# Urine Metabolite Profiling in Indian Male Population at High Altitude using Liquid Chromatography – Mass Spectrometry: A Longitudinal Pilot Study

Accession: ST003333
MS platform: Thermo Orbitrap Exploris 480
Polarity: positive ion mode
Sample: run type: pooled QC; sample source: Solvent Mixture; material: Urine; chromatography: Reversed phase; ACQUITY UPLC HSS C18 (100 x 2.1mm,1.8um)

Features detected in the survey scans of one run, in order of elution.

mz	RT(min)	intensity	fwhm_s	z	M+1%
301.0493	4.26	3.6e6	6	-	-
193.0975	4.26	3.3e6	5	-	-
307.1656	4.26	3.2e6	5	-	-
234.0798	4.26	2.7e6	7	-	-
102.1278	4.28	1.7e7	16	-	-
183.1018	4.28	8.1e6	6	1	15
724.3336	4.28	6.6e6	4	3	90
273.1449	4.28	5.8e6	4	1	15
195.1131	4.28	5.5e6	5	-	-
743.3409	4.28	5.3e6	4	3	81
385.1250	4.28	5.1e6	4	1	17
165.0912	4.28	5.1e6	6	-	-
418.1729	4.28	3.8e6	5	-	-
368.0982	4.28	3.3e6	5	-	-
355.1870	4.28	3.0e6	4	-	-
370.1139	4.28	2.6e6	5	-	-
228.1346	4.28	2.2e6	5	-	-
277.1187	4.30	1.4e7	5	1	13
409.2090	4.30	7.0e6	4	-	-
170.0814	4.30	6.1e6	5	-	-
301.0858	4.30	4.5e6	4	-	-
276.1809	4.30	3.0e6	4	-	-
427.2447	4.30	2.3e6	9	-	-
340.2236	4.30	2.2e6	6	-	-
148.1123	4.31	1.7e7	5	1	12
253.1187	4.31	1.4e7	5	1	12
318.1916	4.31	1.3e7	4	1	15
245.1500	4.31	1.3e7	5	-	-
661.8029	4.31	1.2e7	5	2	59
195.0655	4.31	8.3e6	5	-	-
215.0917	4.31	6.3e6	5	-	-
508.2299	4.31	5.8e6	5	-	-
441.2240	4.31	4.9e6	4	1	27
299.1242	4.31	4.7e6	5	-	-
285.1449	4.31	3.9e6	6	-	-
220.1547	4.31	3.7e6	5	-	-
165.1388	4.31	3.5e6	4	-	-
209.1288	4.31	3.5e6	5	-	-
192.1022	4.31	3.1e6	5	-	-
271.1292	4.31	2.7e6	5	-	-
288.1810	4.31	2.5e6	8	-	-
179.0739	4.31	2.1e6	6	-	-
112.0507	4.31	2.0e6	5	-	-
259.2020	4.33	1.3e7	4	1	12
219.1131	4.33	9.2e6	4	-	-
316.1759	4.33	8.8e6	5	1	15
356.1346	4.33	5.3e6	5	-	-
328.1872	4.33	4.9e6	4	-	-
196.0970	4.33	4.8e6	4	-	-
459.1077	4.33	4.8e6	4	-	-
176.1072	4.33	4.4e6	4	-	-
126.0551	4.33	3.4e6	5	-	-
396.1871	4.33	3.3e6	5	-	-
153.0548	4.33	2.8e6	8	-	-
275.1242	4.33	2.5e6	6	-	-
158.0966	4.33	2.1e6	5	-	-
183.1131	4.33	2.1e6	8	-	-
626.2843	4.34	1.6e7	7	2	67
486.2567	4.34	9.1e6	4	1	25
287.1606	4.34	7.7e6	5	-	-
114.0914	4.34	7.1e6	5	-	-
312.1017	4.34	7.0e6	5	-	-
633.8023	4.34	5.8e6	5	2	63
231.1706	4.34	2.1e6	6	-	-
358.1139	4.34	2.1e6	4	-	-
311.1242	4.34	2.0e6	4	-	-
442.2080	4.36	3.3e6	7	1	32
635.2896	4.36	2.2e6	5	2	57
244.1547	4.36	2.2e6	6	-	-
465.1624	4.36	2.1e6	5	-	-
304.1759	4.38	1.9e7	5	1	15
100.0758	4.38	1.3e7	5	-	-
174.1127	4.38	1.2e7	5	1	9
332.1709	4.38	1.1e7	4	1	16
160.0970	4.38	9.9e6	6	-	-
346.1138	4.38	8.3e6	5	1	15
127.0391	4.38	6.3e6	9	-	-
171.0654	4.38	4.4e6	5	-	-
213.1237	4.38	3.1e6	7	-	-
223.1002	4.38	2.7e6	4	-	-
393.1697	4.38	2.6e6	4	-	-
348.1481	4.38	2.6e6	7	-	-
214.0536	4.38	2.4e6	4	-	-
736.0059	4.38	2.3e6	5	3	108
241.1186	4.38	2.2e6	6	-	-
102.1278	4.39	1.8e7	4	-	-
531.1508	4.39	2.3e6	4	-	-
107.0493	4.39	2.1e6	5	-	-
344.2074	4.41	1.0e7	5	1	20
726.8342	4.41	5.1e6	6	2	108
238.1190	4.41	4.9e6	5	-	-
215.1393	4.41	4.3e6	5	-	-
136.0619	4.41	4.1e6	4	-	-
412.1576	4.41	3.7e6	4	-	-
280.1218	4.41	3.4e6	4	-	-
587.2061	4.41	3.3e6	4	-	-
168.1134	4.41	3.3e6	5	-	-
367.1506	4.41	3.1e6	11	-	-
151.0868	4.41	2.5e6	5	-	-
210.1237	4.41	2.5e6	3	-	-
